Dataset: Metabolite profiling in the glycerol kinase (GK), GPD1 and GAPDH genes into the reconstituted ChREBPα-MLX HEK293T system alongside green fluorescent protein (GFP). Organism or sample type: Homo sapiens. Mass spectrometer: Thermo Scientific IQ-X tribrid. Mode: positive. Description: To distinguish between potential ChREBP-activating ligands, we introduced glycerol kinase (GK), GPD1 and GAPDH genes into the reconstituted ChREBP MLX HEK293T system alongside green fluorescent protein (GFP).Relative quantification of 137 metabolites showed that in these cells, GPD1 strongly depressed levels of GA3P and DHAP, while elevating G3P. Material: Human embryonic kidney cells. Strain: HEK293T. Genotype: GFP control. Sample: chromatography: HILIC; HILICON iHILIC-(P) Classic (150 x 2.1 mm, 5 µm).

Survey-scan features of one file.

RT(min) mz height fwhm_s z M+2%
2.11 212.150 5.9e6 6 1 -
2.11 133.086 5.0e6 6 1 -
2.11 148.043 3.0e6 8 1 4
2.11 177.112 2.4e6 6 1 -
2.11 176.038 1.5e6 8 1 3
2.11 217.105 1.4e6 6 - -
2.11 233.079 8.5e5 6 - -
2.13 144.066 4.9e6 6 1 -
2.13 138.092 4.8e6 6 1 -
2.13 482.361 3.2e6 8 1 -
2.13 494.325 3.0e6 8 1 -
2.16 229.155 2.8e6 9 1 -
2.16 468.310 2.6e6 6 1 -
2.16 387.225 1.4e6 8 1 -
2.19 253.129 6.6e6 6 1 1
2.19 270.155 3.9e6 6 1 2
2.19 326.208 9.2e5 9 1 -
2.21 151.097 4.0e7 6 1 -
2.21 271.075 2.2e7 6 1 4
2.21 146.027 1.2e7 6 1 4
2.21 168.123 8.6e6 6 - -
2.21 209.102 7.8e6 4 - -
2.21 89.060 5.3e6 6 1 -
2.21 130.086 1.9e6 6 1 -
2.21 267.146 9.9e5 4 - -
2.21 160.043 9.7e5 4 - -
2.21 226.129 9.3e5 4 - -
2.24 124.087 1.0e6 9 1 -
2.26 228.100 2.9e6 100 1 1
2.34 212.095 2.1e6 66 1 -
2.34 118.086 9.7e5 136 - -
2.50 272.078 1.0e6 19 - -
2.52 123.055 2.0e7 13 1 -
2.52 124.059 1.3e6 13 1 -
2.60 298.097 9.9e6 23 1 -
2.63 150.055 1.5e6 12 1 -
2.65 168.066 4.4e6 12 1 -
2.70 160.043 9.8e5 16 1 5
2.73 209.102 4.0e6 14 1 -
2.73 124.087 8.1e5 16 - -
2.76 215.139 1.9e6 11 1 -
2.76 167.093 1.6e6 9 1 -
2.76 170.091 1.2e6 17 1 -
2.76 104.071 1.1e6 97 1 -
2.83 152.071 8.5e6 9 1 -
2.83 170.088 1.5e6 8 - -
2.86 170.081 1.2e8 9 1 1
2.86 220.118 5.5e7 61 1 -
2.86 397.178 2.1e6 9 1 4
2.86 347.141 1.4e6 9 1 -
2.86 260.186 1.3e6 23 1 -
3.19 252.110 9.5e5 13 1 -
3.34 118.123 9.3e5 13 1 -
3.41 246.170 3.0e7 22 1 1
3.41 114.066 1.4e6 6 - -
3.56 202.108 9.5e5 61 1 4
3.61 242.100 4.5e6 37 1 1
3.61 240.102 1.8e6 15 1 3
3.68 134.118 1.1e7 12 1 -
3.68 244.155 1.7e6 18 1 -
3.75 171.077 7.3e6 22 1 -
3.75 114.066 1.8e6 12 - -
3.83 112.051 1.2e6 9 1 -
3.83 268.104 1.2e6 10 1 2
3.83 258.109 9.3e5 9 1 -
3.85 232.155 1.1e8 15 1 1
3.85 165.076 1.3e6 15 1 -
3.85 187.058 8.4e5 7 1 -
3.85 146.081 8.4e5 15 - -
3.85 182.103 8.1e5 15 1 -
3.85 86.060 7.3e5 6 - -
3.87 198.088 1.6e7 6 1 1
3.87 156.066 7.6e5 6 - -
3.90 141.066 3.4e7 6 1 -
3.90 128.954 1.2e7 6 - -
3.90 104.107 2.2e6 6 1 -
3.90 144.928 1.4e6 15 - -
3.90 132.077 1.2e6 6 - -
3.90 114.055 7.7e5 6 - -
3.92 136.062 5.3e6 12 1 2
3.95 180.102 9.5e5 12 1 -
3.97 215.139 4.4e6 8 1 -
3.97 220.118 4.0e6 6 1 -
3.97 124.087 8.1e5 21 1 -
4.00 114.066 3.5e7 12 1 -
4.00 227.125 4.4e6 8 1 -
4.00 115.070 1.7e6 12 - -
4.00 328.140 9.3e5 11 1 -
4.10 352.166 1.6e6 6 1 -
4.10 203.103 8.0e5 8 1 -
4.15 261.088 1.1e7 12 1 4
4.15 240.110 3.9e6 13 - -
4.15 241.102 2.2e6 13 1 1
4.15 283.070 1.5e6 6 - -
4.15 499.188 1.2e6 10 1 8
4.18 515.162 7.5e5 12 1 16
4.20 477.206 5.5e6 10 1 8
4.23 166.073 2.0e6 10 1 -
4.23 131.118 7.7e5 6 - -
4.25 158.118 1.6e7 6 1 -
4.25 228.099 1.1e7 19 1 -
4.25 277.062 7.0e6 24 - -
4.25 171.113 2.2e6 19 1 -
4.25 294.155 2.1e6 16 1 2
4.25 174.014 1.7e6 6 1 -
4.25 104.071 1.4e6 21 1 -
4.25 250.082 1.2e6 6 - -
4.25 217.119 1.1e6 12 - -
4.30 207.113 1.8e6 12 1 -
4.32 158.118 2.7e7 9 1 -
4.37 241.080 3.6e6 10 1 -
4.37 198.088 1.8e6 7 1 -
4.40 219.098 2.0e7 7 1 1
4.40 257.054 2.8e6 7 1 7
4.40 130.050 1.5e6 18 - -
4.40 202.071 1.1e6 9 1 -
4.42 239.106 4.3e7 22 - -
4.42 173.129 2.8e6 10 1 -
4.42 192.025 1.1e6 7 - -
4.45 103.054 1.2e6 6 1 -
4.50 166.086 2.4e8 9 1 -
4.50 218.139 1.2e8 13 1 1
4.50 120.081 7.2e7 9 1 -
4.50 121.084 6.0e6 9 1 -
4.50 404.186 3.5e6 10 1 -
4.50 149.060 3.1e6 9 1 -
4.50 131.049 1.9e6 9 1 -
4.50 98.071 9.0e5 7 - -
4.52 167.084 9.6e5 7 - -
4.55 141.066 3.7e6 29 1 -
4.57 189.087 1.6e6 9 1 -
4.57 210.051 1.4e6 12 - -
4.57 283.070 8.4e5 6 - -
4.62 229.155 1.1e6 12 1 -
4.67 128.954 5.7e6 12 - -
4.67 168.946 1.7e6 11 - -
4.67 234.918 1.6e6 14 - -
4.67 283.070 9.5e5 9 1 -
4.67 274.911 9.4e5 14 - -
4.69 112.051 5.7e6 5 - -
4.72 178.087 7.3e6 9 1 -
4.75 144.102 7.8e6 11 1 -
4.75 250.081 1.5e6 12 1 -
4.77 112.051 1.0e7 8 1 1
4.77 76.076 1.7e6 8 1 -
4.77 455.190 1.7e6 9 1 4
4.77 157.061 1.4e6 9 1 -
4.77 200.129 9.4e5 12 1 7
4.80 104.071 1.2e6 20 1 -
4.85 128.954 2.1e6 6 - -
4.85 148.097 8.1e5 9 1 -
4.88 106.086 3.8e6 8 1 -
4.88 86.096 1.0e6 6 - -
4.88 276.181 7.5e5 9 1 -
4.90 130.087 2.3e6 8 1 -
4.90 194.049 1.0e6 12 1 -
4.98 86.097 4.7e7 5 1 -
4.98 212.096 3.0e6 47 - -
4.98 87.100 2.9e6 9 1 -
4.98 257.054 1.4e6 6 1 -
4.98 116.071 1.4e6 9 1 18
4.98 159.113 1.3e6 9 1 -
4.98 370.201 9.0e5 6 1 -
5.00 132.102 1.7e8 9 1 -
5.00 162.076 1.4e7 9 1 1
5.00 133.105 1.3e7 9 1 -
5.00 339.338 3.2e6 15 1 3
5.00 216.059 2.1e6 6 - -
5.00 176.066 1.9e6 4 1 -
5.03 86.097 4.5e7 9 1 -
5.03 128.954 4.3e6 8 - -
5.03 168.946 1.8e6 9 - -
5.03 234.918 1.4e6 8 - -
5.03 274.911 7.6e5 11 - -
5.05 140.068 1.8e6 9 - -
5.08 262.165 3.0e6 14 1 -
5.08 257.148 2.9e6 9 1 -
5.08 156.042 7.3e5 11 - -
5.10 118.086 2.1e8 11 1 -
5.10 235.166 2.8e7 8 1 1
5.10 119.090 1.3e7 11 1 -
5.16 321.203 7.1e6 8 1 -
5.16 204.114 1.6e6 8 - -
5.16 204.109 9.8e5 8 - -
5.18 204.123 2.7e8 9 1 1
5.18 145.050 1.7e6 8 1 -
5.18 85.029 1.3e6 8 - -
5.18 205.121 1.2e6 9 - -
5.18 407.239 9.2e5 6 1 -
5.18 124.087 7.3e5 6 - -
5.21 186.113 1.1e6 8 1 -
5.23 132.104 2.7e6 6 1 -
5.23 132.096 8.7e5 6 - -
5.28 132.107 1.4e6 11 1 47
5.28 86.099 7.8e5 11 1 7
5.28 86.098 7.6e5 11 1 7
5.31 132.102 1.5e8 12 1 -
5.31 86.097 5.4e7 12 1 -
5.31 133.105 1.1e7 12 1 -
5.31 87.100 3.6e6 11 1 -
5.38 150.059 8.5e7 12 1 5
5.38 212.096 1.4e7 21 1 4
5.38 104.053 8.8e6 11 1 4
5.38 204.087 1.0e6 17 - -
5.44 133.032 1.5e7 12 1 4
5.44 148.043 3.3e6 9 1 18
5.44 172.061 1.8e6 11 1 -
5.44 217.119 1.3e6 12 1 -
5.44 166.054 1.1e6 6 1 -
5.44 102.055 9.7e5 18 1 13
5.46 228.100 1.8e7 21 1 1
5.46 189.087 7.3e6 11 1 1
5.46 213.124 1.8e6 21 - -
5.46 171.113 1.4e6 46 - -
5.46 187.108 1.4e6 12 1 -
5.46 239.106 1.2e6 6 - -
5.46 218.139 8.0e5 6 1 -
5.49 177.070 3.7e6 9 1 4
5.49 211.069 1.7e6 9 1 -
5.51 248.150 1.0e7 9 1 1
5.54 186.113 3.0e6 8 1 -
5.54 138.055 1.5e6 14 1 -
5.56 205.097 2.4e7 12 1 1
5.56 159.092 3.1e6 6 1 -
5.56 112.051 2.4e6 8 1 -
5.56 244.093 2.0e6 9 1 -
5.56 243.038 8.0e5 12 - -
5.59 188.071 1.4e7 11 1 -
5.61 159.092 4.0e6 6 1 -
5.61 130.050 2.6e6 17 1 -
5.61 205.083 1.9e6 17 1 1
5.61 243.054 1.7e6 12 1 6
5.61 221.093 7.8e5 12 - -
5.64 160.108 2.2e6 8 1 -
5.69 170.118 1.0e6 9 1 -
5.69 223.108 8.4e5 9 1 -
5.72 104.071 5.1e6 11 1 -
5.72 178.087 4.4e6 8 1 -
5.72 280.140 1.4e6 12 1 2
5.72 232.118 8.3e5 16 1 -
5.79 157.061 4.6e6 9 1 1
5.79 258.109 1.1e6 8 1 -
5.82 713.068 1.8e6 11 1 83
5.82 150.059 1.7e6 14 - -
5.82 711.071 1.5e6 11 1 -
5.82 717.062 8.6e5 11 1 42
5.82 709.074 8.4e5 11 1 -
5.84 117.055 1.1e6 9 1 -
5.84 99.044 1.1e6 8 1 -
5.84 130.086 8.6e5 8 - -
5.87 194.049 2.1e7 9 1 4
5.87 166.073 3.9e6 9 1 1
5.87 148.097 2.8e6 9 1 -
5.87 146.027 1.6e6 9 1 5
5.87 176.038 1.6e6 9 1 4
5.87 135.065 1.3e6 8 1 -
5.87 153.076 1.2e6 8 1 -
5.87 158.027 9.2e5 9 1 -
5.87 155.011 8.1e5 6 - -
5.87 204.135 7.6e5 11 1 -
5.90 72.081 4.5e6 5 - -
5.90 175.058 2.4e6 9 1 -
5.95 118.086 7.7e7 6 1 1
5.97 72.081 2.2e7 8 1 -
5.97 119.090 5.2e6 9 1 -
5.97 130.086 2.7e6 8 1 -
5.97 118.091 7.6e5 9 - -
6.00 118.086 8.4e7 8 1 -
6.00 240.109 1.0e6 12 - -
6.00 163.054 9.3e5 8 - -
6.02 70.065 5.6e6 5 - -
6.08 127.050 1.6e6 7 - -
6.08 278.065 1.2e6 10 - -
6.08 203.139 1.2e6 7 - -
6.08 327.159 1.1e6 9 - -
6.10 116.071 1.4e9 7 1 -
6.10 117.074 8.5e7 7 1 1
6.10 70.065 7.8e7 6 1 -
6.10 160.035 5.9e6 9 - -
6.10 138.053 4.7e6 4 - -
6.10 368.167 3.8e6 7 1 -
6.10 114.066 2.7e6 6 - -
6.10 154.027 1.4e6 6 - -
6.10 231.134 1.3e6 7 - -
6.10 128.071 8.2e5 33 - -
6.10 116.401 7.6e5 6 - -
6.10 115.742 7.5e5 6 - -
6.12 194.048 2.8e6 6 - -
6.12 483.230 9.1e5 7 - -
6.12 131.082 8.7e5 10 - -
6.12 250.051 7.6e5 13 - -
6.15 70.067 7.9e5 12 - -
6.22 70.065 3.4e7 9 - -
6.22 157.097 8.3e6 15 1 -
6.22 304.133 8.4e5 6 - -
6.24 156.102 1.5e6 9 - -
6.27 170.093 9.3e6 9 1 -
6.27 277.086 4.8e6 10 1 5
6.27 203.053 1.7e6 9 - -
6.27 219.027 1.0e6 7 - -
6.27 124.087 9.2e5 9 1 -
6.29 180.087 2.8e6 7 1 -
6.29 85.028 1.4e6 7 1 -
6.29 127.039 1.2e6 7 1 -
6.29 145.050 1.0e6 7 - -
6.29 198.098 8.4e5 7 1 -
6.32 224.059 2.4e6 6 1 5
6.32 173.092 1.3e6 9 1 -
6.32 234.080 1.0e6 9 1 -
6.34 218.103 7.9e5 12 - -
6.42 132.102 2.2e6 18 1 -
6.45 713.068 2.6e6 8 1 80
6.45 711.071 2.3e6 8 1 -
6.45 717.062 1.3e6 9 1 35
6.45 709.074 1.1e6 8 1 -
6.45 144.982 1.1e6 36 - -
6.47 279.047 1.5e6 8 1 7
6.47 159.077 1.0e6 14 1 -
6.47 350.102 8.7e5 6 - -
6.47 289.049 8.0e5 5 - -
6.50 165.055 1.5e7 7 1 8
6.50 170.093 1.5e7 7 1 -
6.50 247.058 6.1e6 6 - -
6.50 205.068 1.4e6 4 - -
6.50 362.102 1.4e6 5 - -
6.50 123.044 1.3e6 7 - -
6.50 147.044 9.4e5 7 - -
6.50 198.089 8.9e5 9 - -
6.50 220.064 8.2e5 10 - -
6.50 254.070 7.4e5 6 - -
6.52 182.081 9.8e7 7 1 -
6.52 136.076 9.5e6 7 1 -
6.52 189.124 3.8e6 6 1 -
6.52 132.066 2.8e6 6 - -
6.52 174.033 1.2e6 6 - -
6.52 114.055 1.0e6 6 - -
6.52 146.081 8.3e5 10 - -
6.57 162.113 3.5e8 7 1 1
6.57 163.110 1.3e6 7 - -
6.57 103.039 1.0e6 10 - -
6.57 90.091 8.2e5 9 - -
6.59 213.099 1.6e6 7 - -
6.59 133.061 1.2e6 6 - -
6.62 178.071 4.1e6 7 1 -
6.62 263.070 3.0e6 7 1 -
6.62 166.053 2.9e6 6 - -
6.62 134.081 7.6e5 7 - -
6.64 282.119 8.4e6 9 1 2
6.64 262.129 2.4e6 7 1 -
6.64 147.022 2.0e6 6 - -
6.64 252.108 1.8e6 7 1 -
6.67 310.114 5.1e6 7 1 2
6.67 274.092 2.3e6 6 1 -
6.67 292.103 2.0e6 7 1 -
6.67 348.070 1.1e6 7 1 8
6.69 146.118 1.6e8 7 1 -
6.69 160.133 5.4e7 7 1 -
6.69 349.118 4.1e7 7 1 4
6.69 144.102 1.1e7 6 1 11
6.69 304.097 1.8e6 8 1 -
6.69 322.107 1.5e6 8 1 -
6.69 264.102 9.8e5 15 1 5
6.72 375.225 2.8e7 9 1 2
6.72 104.071 5.9e6 9 1 -
6.72 129.066 3.6e6 6 1 -
6.77 148.097 1.5e6 8 1 -
6.77 118.123 1.3e6 12 1 -
6.79 118.086 2.5e7 8 1 -
6.79 175.108 7.3e6 9 1 -
6.79 100.076 2.4e6 8 1 -
6.79 87.044 1.5e6 14 1 -
6.82 176.092 5.2e6 8 1 -
6.82 156.102 1.5e6 8 1 -
6.82 132.066 8.4e5 8 - -
6.85 117.066 1.9e7 6 1 -
6.85 189.087 1.5e7 8 1 1
6.85 284.080 5.6e6 8 1 5
6.85 151.054 2.5e6 8 1 4
6.85 229.119 2.1e6 11 1 -
6.85 131.082 1.7e6 5 1 -
6.85 295.096 1.4e6 8 1 3
6.85 171.113 1.3e6 17 1 -
6.85 102.128 9.4e5 25 - -
6.85 227.103 7.7e5 6 - -
6.85 233.114 7.4e5 8 - -
6.87 90.055 2.1e6 8 1 -
6.92 126.022 6.0e7 9 1 5
6.92 251.037 1.5e7 7 1 9
6.92 74.060 4.5e6 4 - -
6.92 501.067 3.4e6 7 1 18
6.92 626.082 2.4e6 7 1 23
6.92 376.052 1.5e6 7 1 13
6.92 108.011 1.0e6 6 - -
6.92 204.098 9.2e5 10 1 -
6.92 751.096 8.7e5 7 1 31
6.92 143.049 8.3e5 7 - -
6.95 127.025 1.2e6 9 - -
6.95 870.154 7.4e5 7 1 30
6.97 245.080 3.4e6 7 1 5
6.97 495.110 2.9e6 6 1 12
